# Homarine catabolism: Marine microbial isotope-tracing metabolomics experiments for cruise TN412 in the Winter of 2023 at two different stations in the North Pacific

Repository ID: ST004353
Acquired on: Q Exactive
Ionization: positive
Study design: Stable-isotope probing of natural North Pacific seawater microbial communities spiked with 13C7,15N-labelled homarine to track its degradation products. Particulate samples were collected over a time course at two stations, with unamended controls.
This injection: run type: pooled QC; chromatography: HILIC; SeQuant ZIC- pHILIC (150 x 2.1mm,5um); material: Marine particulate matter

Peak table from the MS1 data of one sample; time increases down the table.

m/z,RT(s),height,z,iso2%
137.027,473,5.2e4,-,-
116.071,473,4.3e4,-,-
250.051,473,4.0e4,-,-
126.092,473,3.7e4,-,-
113.109,474,1.5e5,-,-
192.123,474,7.5e4,-,-
282.120,474,4.6e4,-,-
161.092,474,4.1e4,-,-
166.050,474,3.8e4,-,-
416.871,474,3.5e4,-,-
318.112,474,3.0e4,-,-
115.123,475,6.8e4,-,-
464.845,475,6.8e4,-,-
530.816,475,6.2e4,-,-
96.958,475,3.8e4,-,-
358.880,476,1.6e5,-,-
95.044,476,1.3e5,-,-
118.420,476,9.3e4,-,-
81.045,477,9.3e4,-,-
182.118,477,5.4e4,-,-
163.033,477,4.9e4,-,-
227.182,477,3.8e4,-,-
118.018,478,8.8e4,-,-
202.922,478,5.5e4,-,-
73.532,478,5.1e4,-,-
100.040,478,4.9e4,-,-
83.015,479,4.8e4,-,-
117.754,480,1.6e5,-,-
124.004,480,5.9e4,-,-
241.004,480,4.4e4,-,-
121.094,480,9.6e4,-,-
96.081,480,8.8e4,-,-
123.103,480,8.7e4,-,-
117.991,481,1.1e5,-,-
173.042,482,1.1e5,-,-
313.143,482,4.6e4,-,-
235.165,483,2.9e5,-,-
125.082,483,2.0e5,-,-
85.077,483,1.9e5,-,-
111.056,483,1.8e5,-,-
101.071,483,1.5e5,-,-
102.055,483,7.9e4,-,-
236.113,483,7.0e4,-,-
288.192,483,6.0e4,-,-
199.058,484,1.2e5,-,-
100.076,485,1.4e5,-,-
118.154,485,1.3e5,-,-
118.019,485,8.6e4,-,-
213.094,485,6.2e4,-,-
275.091,485,6.1e4,-,-
113.109,487,1.5e5,-,-
242.150,487,1.5e5,-,-
464.845,487,6.7e4,-,-
193.095,487,5.9e4,-,-
86.061,488,2.7e5,-,-
146.980,488,1.2e5,-,-
95.050,488,7.8e4,-,-
94.546,489,1.4e5,-,-
128.107,489,7.5e4,-,-
177.055,489,4.8e4,-,-
141.000,489,2.5e5,-,-
93.070,489,1.2e5,-,-
268.104,489,9.8e4,-,-
155.054,490,1.8e5,-,-
183.077,490,1.2e5,-,-
316.189,490,6.2e4,-,-
102.128,490,5.2e4,-,-
177.076,490,3.8e4,-,-
341.104,491,5.6e4,-,-
133.072,491,4.5e4,-,-
279.159,491,4.0e4,-,-
152.057,492,2.5e5,-,-
137.027,492,5.2e4,-,-
193.095,492,5.1e4,-,-
142.004,492,3.3e4,-,-
241.004,493,4.5e4,-,-
111.805,493,3.4e4,-,-
195.996,493,3.2e4,-,-
111.039,493,3.0e4,-,-
192.952,494,5.4e4,-,-
210.962,494,3.1e4,-,-
151.035,494,3.0e4,-,-
186.039,495,2.0e5,-,-
133.032,495,1.1e5,-,-
112.051,495,9.2e4,-,-
166.108,495,3.4e4,-,-
170.970,496,3.0e5,-,-
164.057,496,2.8e5,-,-
130.050,496,2.7e5,-,-
276.934,496,7.4e4,-,-
180.952,496,6.6e4,-,-
84.045,496,5.9e4,-,-
231.029,496,5.5e4,-,-
338.056,496,5.2e4,-,-
172.097,496,3.8e4,-,-
101.025,496,3.7e4,-,-
104.053,496,3.5e4,-,-
290.086,497,6.8e4,-,-
198.088,498,7.9e4,-,-
190.002,498,3.7e4,-,-
316.915,498,3.3e4,-,-
100.051,498,3.2e4,-,-
195.123,499,3.4e4,-,-
112.051,500,8.8e4,-,-
83.038,500,3.8e4,-,-
108.056,500,3.2e4,-,-
112.175,500,3.1e4,-,-
213.094,501,5.0e4,-,-
193.021,501,3.7e4,-,-
405.200,502,3.4e4,-,-
368.098,502,3.3e4,-,-
138.049,503,5.8e4,-,-
222.134,503,5.3e4,-,-
392.287,503,5.1e4,-,-
383.400,503,4.7e4,-,-
216.096,503,4.3e4,-,-
89.080,503,3.3e4,-,-
138.066,503,3.0e4,-,-
141.001,504,2.6e5,-,-
113.000,504,9.1e4,-,-
250.051,504,7.2e4,-,-
123.021,504,7.1e4,-,-
138.043,504,6.6e4,-,-
119.083,504,5.7e4,-,-
257.267,504,4.3e4,-,-
445.165,504,4.2e4,-,-
310.310,504,3.1e4,-,-
235.081,505,1.0e5,-,-
316.927,505,5.6e4,-,-
160.097,506,2.7e5,-,-
269.088,506,2.1e5,-,-
113.110,506,1.4e5,-,-
160.108,506,3.6e4,-,-
60.058,506,3.3e4,-,-
148.039,506,3.0e4,-,-
307.044,507,4.6e4,-,-
332.097,507,3.6e4,-,-
257.152,507,3.6e4,-,-
340.349,507,3.6e4,-,-
126.092,507,3.1e4,-,-
245.096,507,3.0e4,-,-
117.102,507,2.9e4,-,-
256.166,508,3.5e4,-,-
188.128,508,3.1e4,-,-
324.077,509,5.3e4,-,-
230.248,509,3.5e4,-,-
161.100,509,3.3e4,-,-
205.097,510,1.3e5,-,-
152.071,510,9.5e4,-,-
95.050,510,6.0e4,-,-
290.269,510,3.9e4,-,-
188.071,511,1.6e5,-,-
93.070,511,1.2e5,-,-
274.274,511,5.8e4,-,-
98.985,511,3.0e4,-,-
146.081,512,4.0e4,-,-
174.124,512,4.0e4,-,-
201.025,512,3.2e4,-,-
208.101,513,4.1e4,-,-
199.181,513,4.0e4,-,-
166.050,513,3.8e4,-,-
94.066,515,6.9e4,-,-
189.074,515,4.0e4,-,-
95.050,517,7.2e4,-,-
209.084,518,5.9e4,-,-
347.145,518,5.2e4,-,-
225.079,518,3.8e4,-,-
112.051,519,1.1e5,-,-
86.061,520,2.9e5,-,-
128.071,520,3.2e4,-,-
186.113,521,1.1e5,-,-
530.816,521,5.5e4,-,-
124.004,521,5.4e4,-,-
192.123,521,3.6e4,-,-
96.045,521,3.5e4,-,-
176.128,522,1.1e5,-,-
129.103,522,3.6e4,-,-
127.050,522,3.5e4,-,-
91.543,522,3.1e4,-,-
95.050,523,6.9e4,-,-
297.049,523,5.9e4,-,-
354.099,523,4.6e4,-,-
315.301,523,4.4e4,-,-
112.175,523,3.8e4,-,-
199.169,523,3.5e4,-,-
188.038,523,3.3e4,-,-
282.030,523,3.2e4,-,-
141.066,524,1.6e5,-,-
159.077,524,1.5e5,-,-
360.324,524,3.6e4,-,-
150.027,524,3.4e4,-,-
111.039,525,4.0e4,-,-
172.116,525,2.0e5,-,-
187.108,525,4.7e4,-,-
318.112,525,3.0e4,-,-
161.091,526,8.6e4,-,-
95.050,526,6.5e4,-,-
274.057,526,3.4e4,-,-
159.085,527,9.1e4,-,-
112.062,527,3.7e4,-,-
